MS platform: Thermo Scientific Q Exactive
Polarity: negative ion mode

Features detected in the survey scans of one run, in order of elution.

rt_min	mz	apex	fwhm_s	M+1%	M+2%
2.68	722.597	1.9e5	6	-	-
2.68	253.075	1.7e5	6	-	-
2.68	119.947	1.6e5	4	-	-
2.68	393.525	1.4e5	6	-	-
2.68	363.184	8.1e4	3	-	-
2.68	300.029	7.6e4	14	-	-
2.69	688.581	3.8e5	6	31	-
2.69	116.928	3.3e5	8	-	-
2.69	421.308	3.0e5	7	-	-
2.69	597.367	2.3e5	7	-	-
2.69	524.144	1.3e5	5	-	-
2.69	389.404	1.2e5	9	-	-
2.69	250.002	1.1e5	7	-	-
2.69	791.551	6.1e4	10	-	-
2.70	694.567	3.6e5	5	-	-
2.70	360.047	2.5e5	6	-	-
2.70	100.737	2.2e5	7	-	-
2.70	375.024	1.9e5	8	-	-
2.70	411.224	1.5e5	5	-	-
2.70	240.936	1.4e5	7	-	-
2.70	585.509	1.3e5	7	-	-
2.70	77.453	5.6e4	7	-	-
2.70	82.497	4.2e4	7	-	-
2.70	100.856	4.1e4	5	-	-
2.71	376.271	4.2e5	10	32	-
2.71	479.126	2.2e5	6	27	-
2.71	74.990	1.1e5	4	-	-
2.71	393.528	1.1e5	7	-	-
2.71	224.917	5.2e4	6	-	-
2.71	72.255	3.9e4	8	-	-
2.72	137.986	1.9e5	2	-	-
2.72	96.960	5.7e4	10	-	-
2.72	77.934	5.4e4	7	-	-
2.72	100.869	4.0e4	9	-	-
2.73	372.275	4.0e5	6	35	-
2.73	298.050	3.0e5	5	-	-
2.73	415.305	1.9e5	4	-	-
2.73	75.145	1.5e5	7	-	-
2.73	405.312	1.4e5	6	-	-
2.73	454.170	1.4e5	4	-	-
2.73	300.080	1.3e5	6	-	-
2.73	94.083	5.4e4	7	-	-
2.73	223.920	5.2e4	6	-	-
2.74	487.399	3.7e5	5	-	-
2.74	115.920	3.4e5	16	-	-
2.74	371.281	2.7e5	6	-	-
2.74	569.336	2.4e5	7	-	-
2.74	357.014	1.7e5	5	-	-
2.74	242.063	1.6e5	7	-	-
2.74	239.942	1.4e5	9	-	-
2.74	97.450	1.2e5	4	-	-
2.74	409.254	1.2e5	4	-	-
2.74	240.938	1.1e5	6	-	-
2.74	241.176	4.9e4	6	-	-
2.75	373.260	3.8e5	6	-	-
2.75	297.243	3.7e5	5	14	-
2.75	451.170	1.9e5	6	-	-
2.75	240.177	1.6e5	7	-	-
2.75	391.543	1.2e5	8	-	-
2.75	241.217	1.1e5	6	-	-
2.75	493.122	1.0e5	6	-	-
2.75	253.144	6.8e4	4	-	-
2.75	256.366	6.5e4	8	-	-
2.76	130.944	1.5e5	9	-	-
2.76	227.022	1.4e5	3	-	-
2.76	163.896	9.9e4	2	-	-
2.76	165.894	8.8e4	4	-	-
2.76	317.054	3.8e4	6	-	-
2.77	407.256	2.1e5	6	-	-
2.77	476.191	1.8e5	6	-	-
2.77	457.186	1.2e5	6	-	-
2.77	488.403	1.2e5	5	-	-
2.77	133.066	1.0e5	6	-	-
2.77	243.059	1.0e5	8	-	-
2.77	496.239	9.9e4	9	-	-
2.77	74.990	4.6e4	3	-	-
2.77	169.833	4.3e4	6	-	-
2.78	743.473	2.3e5	5	-	-
2.78	434.275	2.2e5	6	-	-
2.78	146.908	2.2e5	8	-	-
2.78	429.194	1.8e5	8	-	-
2.78	164.035	1.7e5	5	-	-
2.78	159.064	1.6e5	5	-	-
2.78	215.014	1.4e5	7	-	-
2.78	772.508	8.9e4	6	-	-
2.78	134.866	6.9e4	5	-	-
2.79	279.123	4.3e5	6	-	-
2.79	315.058	4.0e5	7	-	-
2.79	333.228	3.1e5	5	-	-
2.79	118.030	1.6e5	10	-	-
2.79	165.055	1.4e5	10	-	-
2.79	412.196	1.1e5	8	-	-
2.79	136.991	9.8e4	18	-	-
2.79	233.154	9.6e4	10	-	-
2.79	495.120	7.2e4	5	-	-
2.79	361.479	7.0e4	5	-	-
2.79	377.281	5.1e4	4	-	-
2.80	461.347	2.3e5	6	28	-
2.80	470.242	2.3e5	8	-	-
2.80	163.076	1.6e5	5	-	-
